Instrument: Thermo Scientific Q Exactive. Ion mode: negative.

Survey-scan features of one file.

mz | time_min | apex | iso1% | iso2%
265.148 | 1.94 | 2.8e6 | 13 | 5
473.283 | 1.95 | 4.1e6 | - | -
339.200 | 1.97 | 3.5e6 | 21 | 2
325.185 | 1.97 | 6.3e6 | 20 | 5
311.169 | 1.97 | 5.9e6 | 18 | -
297.153 | 1.97 | 1.9e6 | - | -
251.969 | 2.00 | 3.8e6 | 19 | -
252.968 | 2.00 | 2.9e6 | 16 | -
224.919 | 2.03 | 2.3e6 | 7 | 70
286.623 | 2.10 | 1.7e6 | 34 | -
292.623 | 2.10 | 1.6e6 | 33 | -
279.615 | 2.12 | 3.4e6 | 30 | -
355.286 | 2.12 | 1.8e6 | 22 | -
248.080 | 2.15 | 3.8e6 | 27 | -
165.056 | 2.15 | 1.7e6 | 10 | -
430.333 | 2.19 | 1.7e6 | 30 | -
313.239 | 2.21 | 5.7e6 | - | -
423.385 | 2.22 | 1.7e6 | 32 | -
769.503 | 2.23 | 1.4e7 | 47 | 17
365.343 | 2.23 | 1.1e7 | 27 | -
396.348 | 2.23 | 4.7e6 | 28 | -
655.474 | 2.23 | 4.1e6 | 50 | -
363.327 | 2.23 | 2.4e6 | 26 | -
367.358 | 2.23 | 2.1e6 | 33 | -
119.035 | 2.24 | 6.1e6 | - | -
327.233 | 2.25 | 2.5e8 | 24 | 2
339.327 | 2.25 | 3.4e6 | 23 | -
337.311 | 2.25 | 2.8e6 | 25 | -
381.338 | 2.25 | 5.1e6 | - | -
355.264 | 2.25 | 3.2e6 | - | -
631.474 | 2.26 | 5.1e6 | 47 | -
333.280 | 2.26 | 1.8e6 | 21 | -
331.264 | 2.26 | 1.7e7 | 24 | 3
311.296 | 2.26 | 6.2e6 | 25 | -
283.117 | 2.26 | 3.1e6 | 17 | -
409.333 | 2.26 | 1.7e6 | 29 | -
368.317 | 2.26 | 1.6e6 | 27 | -
309.280 | 2.27 | 1.9e7 | 21 | 2
246.008 | 2.27 | 1.9e6 | - | -
303.233 | 2.27 | 3.7e8 | 22 | -
329.249 | 2.27 | 4.1e7 | 25 | 3
297.280 | 2.27 | 1.1e7 | 22 | -
267.088 | 2.27 | 2.3e6 | - | -
607.474 | 2.28 | 3.7e6 | 54 | -
611.505 | 2.28 | 3.6e6 | 50 | -
587.505 | 2.29 | 8.7e6 | 38 | -
305.240 | 2.29 | 8.7e6 | 8 | -
283.264 | 2.29 | 1.1e9 | 20 | -
305.249 | 2.29 | 2.8e7 | 21 | 3
307.264 | 2.29 | 1.9e7 | 26 | 3
287.611 | 2.29 | 7.6e6 | 30 | -
379.252 | 2.29 | 3.9e6 | 24 | -
295.264 | 2.29 | 2.6e6 | 23 | -
269.140 | 2.29 | 1.9e6 | - | -
255.360 | 2.29 | 1.6e6 | - | -
248.024 | 2.30 | 4.0e7 | 8 | 5
567.536 | 2.30 | 2.4e7 | 39 | 9
301.218 | 2.30 | 1.9e7 | 21 | -
343.285 | 2.30 | 1.7e7 | 25 | 6
353.306 | 2.30 | 3.1e6 | 23 | -
340.294 | 2.30 | 2.9e6 | - | -
585.489 | 2.30 | 2.5e6 | 45 | -
156.996 | 2.30 | 1.9e6 | - | -
110.976 | 2.30 | 1.3e7 | - | -
271.192 | 2.30 | 9.2e6 | 16 | -
565.521 | 2.30 | 8.6e6 | 43 | -
583.473 | 2.30 | 2.5e6 | 46 | -
281.249 | 2.31 | 2.3e8 | 20 | -
563.505 | 2.31 | 9.6e6 | 40 | -
285.271 | 2.31 | 2.0e7 | 8 | -
339.291 | 2.31 | 1.2e7 | - | -
288.620 | 2.31 | 6.8e6 | - | -
341.270 | 2.31 | 5.9e6 | 24 | -
365.269 | 2.31 | 1.6e6 | - | -
279.233 | 2.32 | 2.8e8 | 20 | -
537.489 | 2.32 | 4.1e6 | 38 | -
241.072 | 2.32 | 3.5e6 | - | -
283.446 | 2.32 | 3.4e6 | - | -
367.285 | 2.32 | 3.3e6 | 27 | -
267.233 | 2.32 | 2.8e6 | 16 | -
187.134 | 2.32 | 1.9e6 | - | -
271.082 | 2.32 | 1.7e6 | - | -
381.301 | 2.32 | 1.7e6 | - | -
327.110 | 2.32 | 1.6e6 | - | -
539.504 | 2.32 | 1.6e7 | 39 | 9
283.417 | 2.32 | 9.2e6 | 21 | -
559.474 | 2.32 | 3.4e6 | 42 | -
561.490 | 2.32 | 2.4e6 | - | -
395.317 | 2.32 | 1.7e6 | - | -
255.233 | 2.33 | 5.6e8 | 18 | 1
269.249 | 2.33 | 2.0e7 | 19 | -
315.254 | 2.33 | 9.2e6 | - | -
277.218 | 2.33 | 7.1e6 | 21 | -
511.473 | 2.33 | 4.8e6 | - | -
535.473 | 2.33 | 4.1e6 | 38 | -
425.327 | 2.33 | 3.2e6 | 28 | -
447.134 | 2.33 | 3.1e6 | 34 | -
655.422 | 2.33 | 2.2e6 | 50 | -
289.121 | 2.33 | 2.1e6 | - | -
325.275 | 2.33 | 1.7e6 | - | -
